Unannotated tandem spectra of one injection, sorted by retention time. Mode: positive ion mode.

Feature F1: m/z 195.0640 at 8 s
83.0206 ... 7
109.0051 ... 6
110.0360 ... 26
123.0093 ... 20
132.9264 ... 11
138.0354 ... 100
150.9400 ... 8
154.0446 ... 6
195.0641 ... 28

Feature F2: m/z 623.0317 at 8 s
269.9207 ... 4
287.9328 ... 4
289.9290 ... 6
331.9420 ... 13
351.9497 ... 10
353.9443 ... 5
373.9555 ... 4
393.9620 ... 24
413.9690 ... 15
415.9648 ... 14
455.9828 ... 20
457.9774 ... 8
475.9892 ... 22
477.9844 ... 40
540.0034 ... 100
541.0055 ... 10
558.0145 ... 35
623.0311 ... 92

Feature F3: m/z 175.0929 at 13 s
70.0224 ... 100
84.0405 ... 6
98.9388 ... 11
116.0367 ... 7
116.9518 ... 5
130.0654 ... 30
175.0920 ... 7

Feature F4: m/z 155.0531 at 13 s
70.0228 ... 5
72.8948 ... 6
81.0041 ... 20
82.0122 ... 35
83.0203 ... 73
84.0223 ... 8
84.0403 ... 6
93.0065 ... 67
94.0098 ... 9
95.0220 ... 20
110.0362 ... 100
111.0396 ... 16
127.0533 ... 6
155.0533 ... 4

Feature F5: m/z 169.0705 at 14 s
84.0405 ... 8
95.0221 ... 8
110.0405 ... 5
115.0220 ... 4
124.0416 ... 13
134.0288 ... 100
152.0411 ... 28

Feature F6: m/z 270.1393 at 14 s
86.0206 ... 5
98.0229 ... 7
120.0475 ... 6
141.0357 ... 25
165.0752 ... 24
183.0878 ... 18
210.1016 ... 9
211.0859 ... 100
212.0892 ... 9
270.1393 ... 10

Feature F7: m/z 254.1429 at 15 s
70.0223 ... 4
98.0229 ... 14
125.0383 ... 23
167.0910 ... 37
169.1070 ... 6
194.1054 ... 9
195.0891 ... 100
196.0925 ... 8
197.1043 ... 7
254.1428 ... 7

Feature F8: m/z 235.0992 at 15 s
70.0224 ... 5
82.0125 ... 8
83.0205 ... 5
93.0066 ... 8
110.0364 ... 100
111.0390 ... 4
154.0453 ... 6
162.0753 ... 16
207.1020 ... 7
217.0864 ... 9
235.0996 ... 44

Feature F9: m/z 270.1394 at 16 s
86.0208 ... 5
98.0228 ... 6
120.0476 ... 6
141.0356 ... 25
165.0751 ... 23
183.0878 ... 19
210.1019 ... 9
211.0859 ... 100
212.0891 ... 9
270.1393 ... 11

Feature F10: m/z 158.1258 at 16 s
58.0206 ... 8
70.0221 ... 6
79.0130 ... 6
81.0033 ... 9
81.0306 ... 19
82.0135 ... 5
83.0197 ... 17
84.0410 ... 15
85.0251 ... 42
93.0063 ... 18
98.9376 ... 5
102.0538 ... 5
110.0360 ... 45
116.9511 ... 4
123.0832 ... 26
124.0862 ... 4
140.1129 ... 6
158.1257 ... 100

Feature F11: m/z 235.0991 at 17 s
70.0223 ... 5
82.0124 ... 8
83.0203 ... 7
93.0068 ... 8
110.0362 ... 100
111.0389 ... 4
154.0447 ... 5
162.0751 ... 17
166.0339 ... 5
207.1018 ... 8
217.0871 ... 8
235.0990 ... 47

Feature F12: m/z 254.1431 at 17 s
98.0230 ... 12
125.0383 ... 22
167.0911 ... 39
194.1050 ... 10
195.0891 ... 100
196.0925 ... 7
197.1039 ... 5
254.1428 ... 8

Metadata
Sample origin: Paenibacillus
Instrument: impact HD
Material: bacterial culture extract
Time: 96 h
Treatment: no additive
Medium: Nutrient Broth
Title: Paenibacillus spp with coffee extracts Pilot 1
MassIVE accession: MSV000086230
